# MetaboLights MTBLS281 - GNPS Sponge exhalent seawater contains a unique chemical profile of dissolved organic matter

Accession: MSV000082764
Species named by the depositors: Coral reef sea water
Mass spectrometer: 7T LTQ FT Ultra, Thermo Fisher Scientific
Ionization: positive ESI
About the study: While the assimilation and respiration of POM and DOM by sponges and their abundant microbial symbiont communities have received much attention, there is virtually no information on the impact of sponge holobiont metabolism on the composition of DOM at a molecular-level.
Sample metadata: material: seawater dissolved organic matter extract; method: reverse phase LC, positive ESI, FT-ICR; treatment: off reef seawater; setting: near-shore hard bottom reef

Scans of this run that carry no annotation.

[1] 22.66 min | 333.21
Small: 316.057	305.245	303.251	297.203	289.264	288.076	287.228	277.050	273.281	271.029	269.150	259.206	255.301	253.091	248.955	235.122	227.185	219.084	135.110 | Large: 315.148

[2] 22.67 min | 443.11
Small: 426.238	420.207	413.311	407.235	406.281	405.089	399.207	397.949	397.119	389.282	385.242	384.088	383.191	379.065	371.024	368.149	360.899	358.123	357.269	342.939	333.337	316.125	315.143	311.179	310.315	295.156	279.158	259.244	253.310	251.241	220.216	199.174	169.015 | Large: 425.108	424.261	297.261

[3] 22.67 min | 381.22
Small: 364.046	354.100	353.008	352.238	349.033	345.170	343.121	339.152	337.798	337.193	336.125	335.168	333.215	324.976	323.323	321.242	319.201	308.225	307.183	301.117	299.164	293.294	287.221	275.177	267.099	266.166	265.000	254.090	250.998	248.313	238.966	235.135	223.247	170.976	121.044 | Large: 363.087

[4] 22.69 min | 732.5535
Small: 688.209	687.230	678.958	676.032	609.863	595.193	541.259	536.366	500.192	490.069	467.127	432.303	423.195	411.197	389.110	357.040	327.277 | Large: 714.943	714.153	697.055	686.656	683.867	669.231	623.142	606.335	605.386	573.125	507.217	506.344	496.346	494.454	448.271	415.252	364.060	349.928	305.363

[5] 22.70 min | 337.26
Small: 320.085	309.110	302.249	295.120	293.242	292.226	291.046	289.691	283.296	281.216	280.089	279.230	278.729	278.135	277.133	274.956	273.003	269.718	269.194	265.186	263.311	260.946	256.236	253.023	251.078	209.111	206.161	200.981	199.175	193.172	184.861	136.929	123.125	103.048 | Large: 319.122	301.263

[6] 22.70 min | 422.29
Small: 413.039	403.458	394.988	394.364	387.107	381.259	379.174	378.136	377.322	376.199	369.265	368.287	364.332	363.166	362.250	359.136	355.339	348.308	341.286	335.749	330.400	317.118	295.185	294.243	281.242	271.235	267.151	258.166	237.148	205.091	191.087	163.117 | Large: 405.159	404.138	386.185	299.307

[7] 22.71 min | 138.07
Small: 119.973	96.917	80.872	59.941 | Large: 138.069	121.007	110.078	95.885

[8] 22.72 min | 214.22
Small: 199.813	197.043	186.974	186.072	185.191	184.140	181.887	174.007	172.100	170.958	168.084	155.128	154.172	143.033	137.089	128.031	125.112	99.091	85.081	73.914 | Large: 195.955	172.855	158.135	130.061

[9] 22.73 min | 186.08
Small: 170.899	158.164	154.003	140.044	138.045	129.898	126.885	108.018	88.012 | Large: 168.106	144.063	125.942

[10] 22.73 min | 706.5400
Small: 674.183	671.821	669.053	664.679	652.282	644.357	643.359	642.380	626.837	622.246	619.413	612.165	574.112	568.001	561.253	553.487	547.550	524.562	516.989	481.310	479.090	453.076	428.660	416.266	386.304	272.074	267.321	255.122	242.035 | Large: 689.234	688.343	671.287	670.637	580.375	579.354	571.075

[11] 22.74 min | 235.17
Small: 218.008	207.063	205.200	203.083	199.199	193.774	192.930	192.021	191.088	190.094	177.155	176.218	175.053	174.202	173.101	163.018	161.199	133.143	118.954	107.019 | Large: 217.076	189.122	179.034

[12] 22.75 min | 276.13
Small: 257.145	249.229	248.086	247.125	246.213	244.150	242.890	240.908	238.133	234.090	232.216	231.175	220.160	218.022	216.968	216.093	213.011	204.093	203.142	202.149	200.095	198.220	196.983	194.151	191.212	187.243	177.166	175.898	152.965	149.149	136.124	125.924	111.089 | Large: 258.126	230.185

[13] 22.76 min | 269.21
Small: 252.089	242.059	241.062	233.171	227.243	223.255	215.094	213.107	211.933	208.927	198.989	196.922	183.006	153.156	148.963	140.958 | Large: 251.219

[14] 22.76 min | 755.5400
Small: 739.059	719.289	717.456	711.364	709.191	701.095	698.621	696.781	695.381	693.512	691.698	686.860	683.398	673.825	641.156	627.219	609.322	599.082	594.470	572.298	571.564	551.068	537.787	535.449	534.362	531.242	461.319	457.262	408.239	395.091	365.097	359.404	227.989 | Large: 737.081	696.253	413.301

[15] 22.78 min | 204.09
Small: 189.047	187.020	176.022	173.056	163.042	161.019	160.050	157.945	148.011	143.970	138.024 | Large: 185.959	167.981	125.930

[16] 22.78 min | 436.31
Small: 426.985	420.346	416.944	408.257	400.262	392.273	391.154	390.287	377.306	375.209	373.210	364.193	358.209	356.067	355.208	343.166	308.237	302.312	291.346	272.177	216.073	192.199	158.029 | Large: 419.109	418.129	401.213

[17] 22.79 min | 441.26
Small: 432.227	426.183	422.149	409.044	405.157	398.030	397.356	396.247	395.435	394.934	383.295	379.329	377.192	371.247	367.114	363.158	359.258	355.323	338.366	331.295	320.109	315.132	287.194	276.273	269.317	268.176	265.278	259.109	258.237	255.277	229.279	227.190	219.270	213.197 | Large: 424.195	423.138

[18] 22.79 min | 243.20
Small: 229.065	228.207	226.089	212.242	207.003	202.003	200.956	200.032	198.894	198.194	197.210	190.175	187.125	184.077	173.136	172.146	171.040	160.963	155.017	141.001	140.177	109.017 | Large: 225.029	215.121	211.027	183.006

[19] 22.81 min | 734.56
Small: 717.366	702.915	691.207	690.371	635.247	632.151	631.167	601.237	552.056	551.225	529.180	519.447	505.213	497.873	481.149	475.443	471.040	460.466	432.182	416.300	386.089	374.987	371.979	263.120 | Large: 716.148	709.248	706.251	699.039	684.237	680.526	654.206	616.333	607.276	476.161	443.346	402.308

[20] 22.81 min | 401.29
Small: 373.303	369.281	365.159	360.246	358.388	357.221	356.283	355.375	345.096	343.079	341.026	339.156	337.213	331.185	328.256	323.330	319.322	313.194	300.213	297.160	289.171	279.178	274.155	272.903	261.016	235.273	233.163	229.149	214.992	210.982	201.176	193.004	183.180	161.151 | Large: 384.241	383.164

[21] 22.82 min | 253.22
Small: 236.039	232.027	225.165	218.058	217.121	212.043	210.107	209.162	208.011	207.032	197.080	193.144	183.178	169.086	167.012	154.953	135.029	133.132 | Large: 235.116

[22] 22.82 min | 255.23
Small: 240.197	238.100	227.121	213.081	212.257	211.145	210.025	209.051	198.990	196.200	195.060	187.106	185.103	181.203	177.142	171.065	169.161	157.031	149.089	135.159 | Large: 237.108	219.166

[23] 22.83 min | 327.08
Small: 310.312	299.155	295.178	291.096	284.088	281.265	271.073	270.100	269.223	267.189	266.188	265.222	255.095	251.125	247.131	244.180	234.089	230.078	227.004	226.259	216.033	213.233	174.922	170.948	157.005	152.988	152.007 | Large: 309.161	308.160	233.034	229.051	228.211	214.979

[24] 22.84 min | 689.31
Small: 679.811	661.729	652.341	646.582	644.304	627.908	626.347	625.489	617.445	616.429	614.636	589.037	587.005	547.099	535.580	518.001	505.969	503.304	491.223	477.201	473.293	451.851	439.326	413.243	390.410	376.235	375.360	338.265	331.250	245.170 | Large: 671.196	670.301	653.272	607.127	569.056	561.364

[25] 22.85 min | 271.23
Small: 256.131	254.006	243.219	240.207	239.122	235.090	233.064	230.288	229.173	228.043	227.166	225.242	211.021	209.257	202.166	201.189	197.102	193.063	189.015	187.184	182.974	179.024	171.075	159.044	148.996	146.981 | Large: 253.099

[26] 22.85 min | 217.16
Small: 202.065	200.024	190.117	189.034	181.124	175.066	173.158	160.978	159.195	157.129	146.897	145.109	143.036	133.043	131.067	104.912 | Large: 199.095	171.134

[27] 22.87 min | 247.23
Small: 235.290	232.037	219.219	211.086	203.242	202.049	193.066	191.180	188.041	187.069	183.012	178.918	177.085	175.124	173.099	171.037	151.086	144.944	124.996	124.037	119.080	95.117	89.070 | Large: 230.035	229.058	205.041	201.047	106.935

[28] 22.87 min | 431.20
Small: 414.049	403.271	401.196	398.790	395.038	394.159	393.297	387.203	386.340	385.026	384.115	373.248	370.389	367.278	359.352	348.372	339.187	332.795	320.079	310.922	304.366	303.152	301.147	289.140	267.296	257.238	249.268	232.223	189.847	189.190	171.022 | Large: 413.144	412.212	371.266	369.146	319.078

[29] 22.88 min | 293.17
Small: 276.178	274.125	265.313	257.113	251.184	249.239	247.153	239.149	237.115	235.237	234.058	233.280	231.184	229.122	225.149	222.921	221.051	220.147	204.136	199.087	193.018	191.089	189.076	181.009	178.881	177.198	134.997	133.046	127.033 | Large: 275.111	219.164	166.947	148.961

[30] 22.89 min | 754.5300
Small: 726.558	725.548	722.566	719.423	711.254	709.167	699.188	694.881	692.088	674.757	668.617	646.158	636.158	635.591	635.017	617.242	612.089	609.202	591.320	572.094	570.509	549.482	546.590	535.480	529.861	478.322	456.280	409.757	390.158	386.985	316.170	243.119 | Large: 736.212	695.435	627.217	571.333

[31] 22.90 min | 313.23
Small: 298.927	298.040	296.239	285.095	280.975	277.218	272.226	271.136	269.058	267.228	254.003	253.150	251.108	243.013	239.176	235.255	232.173	229.173	225.158	218.007	215.092	213.201	211.137	209.176	200.891	196.984	195.047	186.145	173.077	145.027	131.008	113.934	112.955 | Large: 295.090

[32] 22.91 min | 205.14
Small: 189.166	177.097	173.190	169.009	164.127	161.925	158.906	148.992	148.141	147.114	145.122	126.959	125.863	123.156	120.972	105.076 | Large: 190.051	188.174	187.062	163.038

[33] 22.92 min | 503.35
Small: 486.112	484.299	481.267	475.227	473.282	467.651	467.058	465.184	459.182	457.236	445.384	444.303	443.218	441.422	429.237	423.262	418.840	415.297	407.807	403.243	389.656	389.142	379.247	375.172	347.244	342.408	339.212	332.207	331.365	321.078	311.162	310.151	272.096	260.106	170.993 | Large: 485.139

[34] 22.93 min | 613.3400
Small: 603.898	586.487	574.141	570.303	569.321	568.371	558.324	554.161	550.307	544.980	540.566	539.556	538.201	537.198	527.307	510.321	477.403	455.217	436.477	423.445	411.477	402.348	389.360	333.234	307.169	297.308	293.210	287.316	277.200 | Large: 596.352	595.103	577.179	567.080	486.179	485.258	405.331

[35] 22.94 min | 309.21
Small: 292.154	290.248	282.289	273.084	268.220	266.211	265.102	264.105	263.101	249.065	247.115	245.110	239.163	238.109	235.239	231.087	227.107	221.153	217.246	198.891	193.215	189.146	185.154	165.147	159.110 | Large: 291.119	281.180	277.055	252.988

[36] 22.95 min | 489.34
Small: 479.838	473.204	472.309	458.247	454.138	453.257	446.393	445.104	444.259	443.676	443.096	435.290	431.006	430.270	427.421	415.281	413.028	409.270	405.417	402.126	397.245	392.210	384.938	378.027	377.159	362.247	343.032	331.321	325.195	319.130	303.074	293.005	276.126	219.010	165.205 | Large: 471.082

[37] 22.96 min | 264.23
Small: 264.226	249.113	247.060	236.209	235.244	232.143	228.145	222.101	220.098	219.094	218.109	206.246	204.244	202.256	200.218	196.176	194.000	192.155	182.120	178.110	177.157	168.129	149.060	139.990	135.103	128.062	122.980	109.026	107.083	98.051	95.092	81.032 | Large: 246.120	205.155

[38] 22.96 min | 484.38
Small: 459.971	457.338	456.124	449.454	448.332	442.672	441.437	440.191	439.103	438.235	424.259	423.404	422.340	421.179	401.382	397.156	396.356	376.248	366.200	357.234	356.284	327.256	246.073	223.280 | Large: 467.183	466.255

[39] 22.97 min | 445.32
Small: 428.238	426.100	416.884	413.249	410.482	403.876	403.220	402.248	401.350	400.256	399.110	389.148	388.108	387.466	385.181	382.981	381.295	377.240	371.294	350.180	347.423	331.216	318.165	317.187	312.335	303.129	300.302	299.041	297.270	293.084	275.149	250.018	238.981	186.118 | Large: 427.051	409.108

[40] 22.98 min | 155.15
Small: 138.045	126.983	112.905	112.037	111.013	109.136	94.962 | Large: 136.981	72.919
